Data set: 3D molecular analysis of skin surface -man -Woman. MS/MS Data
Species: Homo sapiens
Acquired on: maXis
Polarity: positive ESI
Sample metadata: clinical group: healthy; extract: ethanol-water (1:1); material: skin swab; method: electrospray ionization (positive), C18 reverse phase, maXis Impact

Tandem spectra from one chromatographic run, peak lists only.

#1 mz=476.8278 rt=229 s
m/z|rel_int
89.060|133
102.067|173
124.077|157
133.085|482
136.119|119
137.056|111
144.077|113
155.097|716
165.959|107
177.110|999
199.122|539
200.126|109
221.138|520
232.124|121
235.813|113
241.095|111
243.149|474
265.164|601
271.114|127
279.818|131
287.174|169
307.176|181
309.189|147
337.158|135
376.216|113
380.047|117
387.978|127
406.205|117
421.939|125
441.268|129
460.112|125
462.264|127
473.307|149
473.664|123
474.951|111
475.307|137

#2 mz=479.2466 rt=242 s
m/z|rel_int
83.902|268
118.020|382
124.079|311
125.098|328
131.057|279
133.080|573
137.056|480
146.090|295
177.110|999
191.785|306
196.091|284
199.123|715
217.138|262
221.137|562
235.814|289
243.149|284
249.193|279
254.143|295
266.164|262
274.072|322
279.846|279
297.102|311
323.855|344
326.086|262
362.220|268
371.219|289
376.156|306
380.095|262
415.246|300
430.105|262
432.134|311
459.226|273
466.766|311
474.011|333
477.247|802

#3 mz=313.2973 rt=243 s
m/z|rel_int
96.001|238
96.095|333
96.973|196
123.081|143
141.110|351
166.071|244
193.071|268
193.982|214
202.074|208
203.193|113
204.141|262
209.118|220
212.203|999
212.243|65
212.266|71
213.201|190
218.895|280
223.161|155
249.099|119
251.174|321
260.170|220
261.144|268
262.038|250
270.189|184
275.163|172
275.203|232
277.184|333
282.145|238
287.134|303
294.180|262
295.229|250
304.182|95
308.032|178
311.166|214

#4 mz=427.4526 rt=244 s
m/z|rel_int
110.082|680
140.046|652
143.091|694
149.096|735
151.044|611
177.055|680
184.073|722
207.060|652
209.089|860
211.062|638
222.077|749
225.139|722
226.074|666
231.080|666
236.000|680
239.138|916
275.120|832
275.193|555
298.108|583
327.093|832
327.143|680
350.143|694
369.107|652
369.188|583
381.182|555
382.083|555
395.114|625
395.240|763
405.128|597
421.115|569
425.007|791
425.217|569
425.256|999
425.282|846

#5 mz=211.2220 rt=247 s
m/z|rel_int
111.078|307
126.102|326
137.095|583
141.087|336
145.004|495
149.060|445
169.082|514
177.055|277
181.081|139
193.923|445
195.139|999
201.048|376
205.080|603
209.100|415

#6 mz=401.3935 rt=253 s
m/z|rel_int
79.019|360
98.975|440
107.089|420
125.093|410
171.100|999
183.070|360
201.126|340
205.165|460
207.076|470
217.142|899
218.091|390
226.079|380
227.126|410
228.136|480
235.104|350
245.136|910
247.098|650
269.050|390
291.213|400
293.210|330
297.152|400
321.130|350
321.166|470
365.226|350
367.212|350
368.238|470
368.421|330
369.219|999
382.183|440
383.160|330
383.238|360
384.232|370
385.200|480
387.147|370
387.237|979
399.177|400

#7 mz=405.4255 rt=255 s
m/z|rel_int
92.897|52
97.066|64
107.087|55
109.104|59
121.065|59
125.094|77
143.071|55
143.104|71
171.107|65
172.103|63
177.054|56
183.161|72
189.106|58
200.131|50
203.135|63
217.141|180
218.138|50
227.124|80
231.848|50
237.156|53
245.139|145
246.148|63
271.097|65
285.183|53
293.206|58
315.842|59
323.176|53
324.215|52
340.659|70
355.047|50
369.228|172
370.232|85
387.115|65
387.234|999
388.237|348
389.245|71

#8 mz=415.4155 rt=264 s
m/z|rel_int
102.063|639
121.062|628
133.089|592
135.079|453
143.116|418
167.069|639
167.107|500
168.207|732
171.096|651
181.050|592
184.045|476
184.075|592
191.084|616
213.115|488
227.123|999
239.121|488
245.112|511
253.174|453
257.145|500
260.856|523
273.145|442
283.114|639
284.143|488
305.159|546
311.090|534
311.223|523
357.868|488
358.102|569
363.708|581
370.138|628
379.256|569
396.152|604
398.238|604
406.232|581
407.203|534
409.133|569

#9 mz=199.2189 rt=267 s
m/z|rel_int
93.076|608
101.057|402
143.102|500
145.099|500
153.087|999
157.998|521
180.029|239

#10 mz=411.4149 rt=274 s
m/z|rel_int
123.046|999
135.078|810
137.096|810
145.097|913
190.063|706
219.077|844
219.805|603
227.089|913
242.116|810
251.121|568
261.049|930
265.145|655
271.154|913
274.078|723
275.153|655
280.213|775
283.148|758
331.229|723
332.081|896
347.233|586
349.134|655
353.075|655
354.104|947
357.230|637
367.178|655
373.204|603
377.229|775
385.177|827
386.173|723
391.238|758
392.195|620
392.231|810
393.252|758
398.105|637
405.371|827
409.214|741

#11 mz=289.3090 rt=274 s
m/z|rel_int
119.085|516
145.073|473
153.122|376
171.199|311
195.052|774
196.051|505
209.126|354
211.070|354
214.104|537
217.079|494
223.074|430
227.233|526
227.990|634
231.110|677
235.200|870
239.060|473
241.080|440
241.145|462
245.116|719
253.207|376
255.158|999
256.049|354
258.183|483
270.090|473
271.144|473
271.175|526
271.245|516
272.184|516
273.182|473
273.215|322
279.151|516
279.933|795
285.070|462
287.113|473
287.170|462
287.268|548

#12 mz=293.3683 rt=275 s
m/z|rel_int
122.063|235
133.101|314
160.131|999
161.135|228
168.133|392
171.038|228
197.894|250
209.123|78
216.051|435
229.009|392
232.091|271
235.166|342
237.154|400
239.177|235
241.160|307
247.205|207
250.085|250
253.996|364
256.135|350
261.143|335
273.215|264
274.213|250
275.159|250
275.205|392
277.223|235
291.177|221

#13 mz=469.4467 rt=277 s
m/z|rel_int
130.997|540
131.948|553
136.929|540
140.147|607
145.035|500
153.124|553
165.085|770
205.111|513
208.028|500
211.090|527
215.075|635
223.104|810
239.134|527
244.201|513
249.148|675
268.125|662
269.129|553
273.130|594
283.160|729
287.096|715
306.127|594
311.154|553
317.774|553
319.948|635
323.152|891
335.217|621
350.220|635
361.197|715
369.190|527
384.147|567
413.266|567
414.144|594
431.256|540
433.275|635
466.253|540
467.266|999

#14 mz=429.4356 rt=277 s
m/z|rel_int
105.071|618
177.065|452
181.086|618
190.123|464
199.134|404
205.080|523
209.117|404
227.125|416
239.168|595
241.143|523
244.858|488
245.076|476
247.139|535
253.153|559
275.127|606
309.202|428
310.172|440
338.208|500
339.186|428
355.217|500
371.101|654
383.203|464
395.204|595
395.275|511
396.284|428
397.755|702
405.239|416
410.205|476
411.238|844
411.272|511
413.229|428
413.294|500
415.226|500
427.240|939
427.245|999
427.298|416

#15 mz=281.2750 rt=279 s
m/z|rel_int
95.087|901
107.046|475
127.118|491
135.045|573
135.080|835
138.098|622
143.053|934
151.112|573
153.065|868
155.063|721
165.069|868
175.857|491
187.144|852
193.153|606
197.118|999
198.071|622
208.140|557
209.132|737
211.079|606
217.225|639
221.089|868
223.053|606
226.101|573
228.182|541
234.063|622
237.997|803
247.202|672
247.241|753
250.085|786
252.995|541
254.250|573
261.230|737
274.157|164
279.155|672

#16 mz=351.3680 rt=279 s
m/z|rel_int
118.093|461
119.085|448
131.862|243
137.996|512
160.117|384
182.118|474
190.079|653
195.097|653
216.177|423
219.080|576
235.099|525
245.069|500
259.115|384
261.181|410
285.137|730
293.166|448
294.176|371
307.885|448
311.207|410
317.182|384
319.682|448
321.113|487
334.304|397
335.232|358
349.199|999
349.237|371

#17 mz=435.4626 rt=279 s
m/z|rel_int
130.042|355
133.062|439
147.115|513
172.091|411
174.120|411
187.085|401
187.136|373
209.077|373
210.166|336
211.067|383
211.151|541
215.087|345
227.125|420
231.171|317
245.138|317
249.111|299
261.146|364
263.131|355
265.162|345
287.093|439
313.236|364
334.166|467
335.178|560
337.096|504
345.167|373
349.086|336
351.671|467
372.932|485
373.201|411
375.210|719
391.246|541
413.246|327
415.225|327
417.264|317
418.256|383
433.248|999

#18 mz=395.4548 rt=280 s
m/z|rel_int
133.093|180
143.081|342
155.108|495
163.073|369
175.105|279
189.084|279
189.120|396
205.116|342
207.159|504
209.033|468
213.188|522
220.108|378
225.162|288
229.096|360
233.107|117
267.131|315
269.168|423
277.083|288
291.173|423
294.158|432
320.204|351
322.240|333
337.348|423
347.191|396
359.225|459
360.252|369
375.214|450
376.150|180
377.258|378
379.662|153
393.184|324
393.218|999
393.294|279

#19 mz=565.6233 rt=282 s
m/z|rel_int
125.055|204
133.091|204
155.107|227
165.053|204
190.095|236
190.120|199
205.084|268
210.116|416
221.128|245
240.227|213
251.125|222
265.115|217
265.167|259
267.085|204
267.147|199
293.158|208
307.157|250
322.112|213
323.180|213
364.224|250
371.228|204
404.172|204
405.762|236
453.255|217
469.837|291
471.218|208
505.177|301
525.968|314
536.199|199
551.213|301
561.944|278
562.289|407
562.334|250
563.353|999

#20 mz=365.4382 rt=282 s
m/z|rel_int
110.880|283
121.108|432
160.118|209
165.007|231
200.131|246
205.122|261
213.191|291
218.897|246
223.195|328
224.875|231
240.231|999
249.930|261
259.777|276
262.221|656
263.172|328
263.218|597
265.138|246
266.117|298
277.941|201
278.203|276
281.125|455
285.200|313
300.209|313
302.274|261
305.128|388
307.266|857
308.275|239
313.013|261
317.138|418
319.819|306
321.294|268
321.811|201
329.142|350
349.222|231

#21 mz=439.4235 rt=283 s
m/z|rel_int
107.083|713
110.077|666
133.100|729
147.090|682
153.087|571
171.147|587
173.076|809
183.048|587
211.092|745
213.080|571
239.136|650
240.233|618
249.106|999
250.157|698
273.158|729
283.149|618
296.185|618
306.206|761
318.275|682
323.187|603
344.150|840
345.140|650
351.140|840
357.202|729
363.184|571
377.246|666
394.265|634
396.235|650
402.287|603
403.245|650
405.330|603
417.169|840
419.252|682
437.213|634
437.245|903
437.277|634

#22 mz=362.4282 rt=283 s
m/z|rel_int
110.068|591
113.021|577
126.054|718
131.950|830
167.071|647
196.073|633
213.159|591
220.099|506
221.196|830
227.106|676
240.241|760
244.091|647
250.135|506
251.221|619
262.225|872
264.173|718
265.102|760
271.097|338
300.747|661
303.150|492
307.168|422
307.287|999
311.185|703
316.667|366
329.203|535
331.145|591
339.657|310
340.105|535
341.188|591
343.161|352
343.268|380
346.698|324
348.152|464
352.704|535
360.735|549

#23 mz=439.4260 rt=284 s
m/z|rel_int
109.033|894
109.924|841
133.102|736
140.050|771
151.035|824
175.110|806
179.002|841
212.140|719
213.106|929
224.979|981
227.118|648
231.103|789
234.122|859
235.058|876
237.146|596
249.106|789
251.120|684
267.157|684
289.724|981
308.099|648
310.171|754
336.047|648
347.094|631
369.246|631
380.158|806
381.245|561
383.151|613
400.943|578
401.146|754
416.348|929
421.341|824
431.271|999
431.671|771
436.269|561
437.241|736
437.695|789

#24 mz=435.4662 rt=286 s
m/z|rel_int
159.114|500
172.100|512
187.134|587
209.081|350
227.144|525
232.174|425
233.115|712
239.089|462
246.140|575
254.946|425
277.141|525
287.076|412
291.079|362
299.122|425
301.218|462
318.115|350
319.191|412
329.161|425
333.210|687
341.194|525
343.233|637
355.131|412
358.103|600
375.210|512
382.246|462
399.273|387
400.240|537
415.230|512
417.122|387
417.244|487
420.314|375
421.338|500
428.183|387
433.216|412
433.258|999
433.291|450

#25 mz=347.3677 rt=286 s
m/z|rel_int
113.090|542
153.172|243
165.085|657
171.807|185
186.082|485
192.066|485
201.136|514
212.014|728
213.047|457
225.067|457
228.228|457
240.232|970
242.238|999
242.770|742
252.170|571
256.049|528
259.106|385
263.009|542
281.063|442
285.185|471
288.129|371
302.130|585
311.183|485
328.285|557
330.292|585
336.892|200
345.164|414
345.198|671
345.267|557

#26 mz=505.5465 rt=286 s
m/z|rel_int
102.067|421
151.079|388
156.015|330
160.160|429
169.194|330
208.089|380
210.100|413
217.135|388
243.146|421
255.168|396
265.214|330
283.186|503
288.062|429
296.149|570
315.236|322
324.023|355
347.174|363
367.220|371
374.104|388
383.940|371
384.112|471
385.271|355
403.207|380
415.226|339
439.176|405
445.059|495
449.781|429
453.236|339
458.542|405
480.156|396
485.165|396
486.235|388
488.260|454
488.339|355
489.354|322
503.313|999

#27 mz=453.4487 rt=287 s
m/z|rel_int
112.049|486
135.115|513
141.134|421
154.025|526
157.073|592
172.112|592
183.098|618
195.097|500
207.071|644
208.994|539
209.113|486
249.164|565
251.125|421
259.089|473
263.128|473
282.091|605
291.167|565
327.185|486
361.269|565
365.232|578
367.285|407
372.232|434
386.134|933
393.654|697
397.227|539
408.160|775
412.210|421
415.246|999
418.463|394
435.269|460
438.300|473
439.230|394
445.289|578
451.224|802
451.260|828
451.309|394

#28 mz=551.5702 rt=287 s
m/z|rel_int
138.029|500
162.029|488
198.139|677
226.865|599
228.110|488
254.142|500
257.069|666
257.136|466
267.145|577
309.101|500
320.675|500
327.153|466
333.162|511
335.181|633
337.188|477
349.219|555
362.124|533
365.677|466
379.221|500
385.200|599
414.711|666
417.223|488
433.225|477
461.239|611
489.267|555
491.307|466
505.178|744
515.209|611
519.269|644
532.887|766
548.361|855
549.215|622
549.277|466
549.287|932
549.379|999
549.784|533

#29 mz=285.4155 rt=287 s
m/z|rel_int
88.076|327
113.094|727
121.066|127
122.892|236
123.044|581
136.077|745
141.123|672
144.995|799
146.003|273
160.069|981
161.131|672
164.978|908
177.951|763
181.156|945
184.117|327
186.993|163
188.121|890
193.996|618
194.095|327
197.965|690
201.198|799
226.149|908
240.232|690
249.089|836
259.096|818
267.197|672
283.153|999

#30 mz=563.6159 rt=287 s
m/z|rel_int
107.053|271
109.099|278
124.082|364
133.085|253
144.074|302
165.011|339
173.080|271
185.093|278
193.046|253
210.117|253
211.759|253
232.125|327
268.089|321
277.144|271
278.092|438
280.166|395
289.173|302
333.209|271
369.182|339
371.148|401
375.178|290
387.198|345
403.234|253
406.269|290
409.246|259
411.269|500
428.203|278
434.261|290
435.223|308
441.163|290
489.201|278
525.276|339
526.284|259
544.410|259
561.339|999
562.063|278

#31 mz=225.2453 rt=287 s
m/z|rel_int
113.959|490
142.093|351
145.928|287
163.827|444
178.015|453
182.950|240
189.017|407
189.126|389
206.911|379
207.140|324
208.164|444
209.151|314
209.198|407
215.119|500
219.021|407
219.127|481
223.098|999
223.134|379

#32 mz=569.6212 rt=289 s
m/z|rel_int
97.068|930
109.080|930
116.065|964
126.049|775
129.101|964
133.088|758
135.083|723
149.094|689
166.084|827
173.093|689
181.089|999
191.066|706
191.105|706
193.132|827
209.037|809
209.132|706
221.138|878
227.123|792
264.165|775
320.201|844
343.197|740
344.147|706
344.221|964
349.115|930
353.138|844
361.186|758
365.240|792
367.365|844
384.201|912
407.240|792
419.217|740
497.288|706
516.787|706
525.189|947
553.290|723
567.397|809

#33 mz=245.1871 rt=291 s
m/z|rel_int
120.107|384
137.133|768
151.008|507
157.033|707
160.072|891
163.077|846
176.109|692
187.107|569
206.105|861
210.152|999
224.107|630
227.078|476
243.115|446
243.236|492

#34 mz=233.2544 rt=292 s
m/z|rel_int
121.967|631
131.000|824
140.953|859
144.990|684
166.965|684
174.994|631
185.096|789
190.789|754
203.139|999
204.107|789
207.023|666
213.079|736
217.153|701
227.054|228

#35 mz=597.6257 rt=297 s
m/z|rel_int
133.085|423
149.061|341
150.955|528
159.065|374
161.127|366
166.087|398
169.044|463
173.070|390
177.112|431
182.047|398
191.141|504
197.200|487
198.084|398
207.141|455
235.171|325
255.137|382
265.082|382
266.120|431
272.249|650
282.143|349
307.195|504
308.187|317
311.184|341
316.285|398
329.166|325
371.229|414
371.283|317
379.211|463
389.216|414
391.327|341
410.251|366
416.494|406
533.318|349
553.378|357
595.311|560
595.346|999

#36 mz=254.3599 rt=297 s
m/z|rel_int
112.090|999
127.111|594
129.090|554
133.086|392
136.122|662
143.102|378
146.955|648
174.989|554
191.180|459
193.127|716
194.121|405
207.170|243
209.116|742
210.861|689
210.973|500
219.208|203
222.262|392
224.235|648
235.125|216
236.231|540
237.223|607
239.077|162
252.162|581

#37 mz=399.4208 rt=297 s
m/z|rel_int
109.100|655
114.963|344
125.053|737
141.017|541
160.965|655
173.927|819
175.108|835
179.018|590
189.084|393
197.060|524
197.155|901
207.138|541
218.099|606
219.076|934
222.052|672
228.876|278
229.225|655
255.077|278
257.910|655
263.236|639
269.170|852
300.267|377
307.164|999
343.212|475
357.220|835
365.227|442
365.398|966
367.239|557
374.803|622
379.289|590
380.251|557
381.237|622
397.174|360
397.226|491
397.253|672
397.285|557

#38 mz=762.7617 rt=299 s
m/z|rel_int
181.085|399
187.119|555
207.058|511
219.102|444
229.141|411
245.143|433
252.136|444
254.255|466
295.206|511
314.196|411
325.922|455
357.130|422
387.251|422
417.221|388
486.251|522
523.302|466
534.311|444
535.231|500
538.745|422
557.331|444
571.313|488
589.370|411
594.278|555
605.282|411
626.326|500
639.396|500
647.376|422
652.642|422
723.399|399
759.348|444
759.427|455
759.937|488
760.325|621
760.437|999

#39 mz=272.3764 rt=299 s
m/z|rel_int
105.054|67
127.109|83
128.953|75
141.974|77
149.134|69
151.128|61
154.170|64
155.110|78
158.965|54
224.237|142
229.222|59
236.230|48
237.229|66
245.096|82
254.245|999
255.248|130
257.182|45
266.114|97
270.167|64

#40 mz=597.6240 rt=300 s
m/z|rel_int
145.020|815
147.112|630
167.066|584
178.112|584
195.121|999
211.095|599
216.068|815
223.153|615
227.052|676
252.115|676
253.108|676
269.105|553
279.153|553
303.191|753
310.272|584
311.156|553
314.189|553
327.019|769
337.270|584
339.030|692
377.196|569
378.166|815
387.189|645
462.097|584
505.302|676
509.763|630
522.788|845
537.269|861
547.338|584
550.223|615
576.314|584
580.396|645
594.929|599
595.301|707
595.349|999
595.439|661
